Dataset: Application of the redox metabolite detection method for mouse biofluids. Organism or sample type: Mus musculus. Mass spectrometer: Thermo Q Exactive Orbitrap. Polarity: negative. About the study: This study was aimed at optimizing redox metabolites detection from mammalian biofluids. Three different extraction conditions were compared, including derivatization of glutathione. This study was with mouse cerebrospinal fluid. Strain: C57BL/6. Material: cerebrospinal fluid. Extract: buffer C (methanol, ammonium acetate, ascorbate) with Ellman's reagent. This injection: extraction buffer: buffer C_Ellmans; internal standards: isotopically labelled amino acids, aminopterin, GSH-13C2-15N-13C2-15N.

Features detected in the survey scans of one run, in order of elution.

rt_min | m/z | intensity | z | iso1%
8.22 | 229.006 | 1.5e5 | - | -
8.22 | 145.004 | 1.5e5 | - | -
8.22 | 227.013 | 1.1e5 | - | -
8.25 | 94.982 | 2.8e6 | - | -
8.25 | 115.005 | 1.0e6 | 1 | 5
8.25 | 143.001 | 8.4e5 | - | -
8.25 | 87.010 | 7.9e5 | - | -
8.25 | 89.026 | 7.1e5 | - | -
8.25 | 98.969 | 4.1e5 | - | -
8.25 | 115.078 | 3.2e5 | - | -
8.27 | 99.010 | 1.1e6 | - | -
8.27 | 111.010 | 7.5e5 | - | -
8.27 | 190.037 | 7.0e5 | - | -
8.27 | 138.988 | 5.5e5 | - | -
8.27 | 128.037 | 3.0e5 | - | -
8.27 | 132.870 | 2.2e5 | - | -
8.27 | 291.041 | 2.1e5 | - | -
8.27 | 88.005 | 2.0e5 | - | -
8.27 | 144.008 | 1.1e5 | - | -
8.29 | 303.979 | 1.5e5 | - | -
8.29 | 363.000 | 1.3e5 | - | -
8.29 | 275.984 | 1.2e5 | - | -
8.30 | 426.944 | 1.4e6 | 1 | 17
8.30 | 169.994 | 1.2e6 | - | -
8.30 | 135.974 | 1.0e6 | - | -
8.30 | 229.990 | 6.0e5 | 1 | 10
8.30 | 260.997 | 5.6e5 | 1 | 20
8.30 | 364.997 | 4.3e5 | - | -
8.30 | 276.992 | 4.3e5 | - | -
8.30 | 350.981 | 3.8e5 | - | -
8.30 | 416.954 | 3.1e5 | 1 | 18
8.30 | 321.990 | 3.0e5 | - | -
8.30 | 105.020 | 2.8e5 | - | -
8.30 | 309.920 | 2.3e5 | 1 | 9
8.30 | 458.917 | 1.7e5 | - | -
8.30 | 398.962 | 1.6e5 | - | -
8.30 | 275.018 | 1.4e5 | - | -
8.30 | 98.745 | 1.4e5 | - | -
8.30 | 273.981 | 1.4e5 | - | -
8.30 | 184.964 | 1.2e5 | - | -
8.30 | 278.000 | 1.2e5 | - | -
8.30 | 410.967 | 1.1e5 | - | -
8.32 | 94.982 | 2.8e6 | - | -
8.35 | 101.025 | 3.6e5 | - | -
8.37 | 153.998 | 2.8e6 | - | -
8.37 | 135.031 | 1.9e6 | - | -
8.37 | 143.109 | 5.6e5 | - | -
8.37 | 157.125 | 5.3e5 | - | -
8.37 | 181.073 | 2.9e5 | - | -
8.40 | 94.981 | 2.7e6 | - | -
8.40 | 174.042 | 8.8e5 | 1 | 8
8.42 | 169.015 | 1.2e6 | - | -
8.42 | 90.972 | 1.3e5 | - | -
8.45 | 138.987 | 2.4e6 | - | -
8.45 | 169.993 | 2.3e6 | - | -
8.45 | 152.990 | 2.2e6 | - | -
8.45 | 135.031 | 1.7e6 | - | -
8.45 | 229.988 | 1.6e6 | - | -
8.45 | 135.972 | 1.3e6 | - | -
8.45 | 260.994 | 1.1e6 | 1 | 13
8.45 | 364.993 | 8.1e5 | 1 | 36
8.45 | 276.989 | 7.8e5 | - | -
8.45 | 350.977 | 7.1e5 | - | -
8.45 | 110.992 | 7.1e5 | - | -
8.45 | 321.987 | 5.7e5 | - | -
8.45 | 416.950 | 5.6e5 | 1 | 13
8.45 | 138.020 | 5.2e5 | - | -
8.45 | 332.064 | 4.9e5 | - | -
8.45 | 812.927 | 4.4e5 | - | -
8.45 | 586.996 | 4.4e5 | 1 | 19
8.45 | 362.995 | 4.4e5 | - | -
8.45 | 275.015 | 4.0e5 | - | -
8.45 | 275.981 | 3.5e5 | - | -
8.45 | 303.976 | 3.5e5 | - | -
8.45 | 98.744 | 3.1e5 | - | -
8.45 | 273.978 | 2.9e5 | - | -
8.45 | 277.997 | 2.7e5 | - | -
8.45 | 106.997 | 2.7e5 | - | -
8.45 | 335.044 | 2.5e5 | - | -
8.45 | 398.959 | 2.5e5 | - | -
8.45 | 409.046 | 2.3e5 | - | -
8.45 | 410.962 | 2.2e5 | - | -
8.45 | 365.977 | 2.2e5 | - | -
8.45 | 184.962 | 2.0e5 | - | -
8.45 | 531.946 | 1.8e5 | - | -
8.45 | 422.999 | 1.7e5 | - | -
8.45 | 363.040 | 1.7e5 | - | -
8.45 | 292.966 | 1.4e5 | - | -
8.45 | 166.056 | 1.4e5 | - | -
8.45 | 301.013 | 1.3e5 | - | -
8.45 | 390.051 | 1.3e5 | - | -
8.45 | 231.990 | 1.3e5 | - | -
8.45 | 302.054 | 1.3e5 | - | -
8.45 | 261.982 | 1.3e5 | - | -
8.45 | 379.009 | 1.3e5 | - | -
8.45 | 148.995 | 1.3e5 | - | -
8.45 | 231.984 | 1.2e5 | - | -
8.45 | 343.970 | 1.2e5 | - | -
8.45 | 193.009 | 1.2e5 | - | -
8.45 | 625.954 | 1.1e5 | - | -
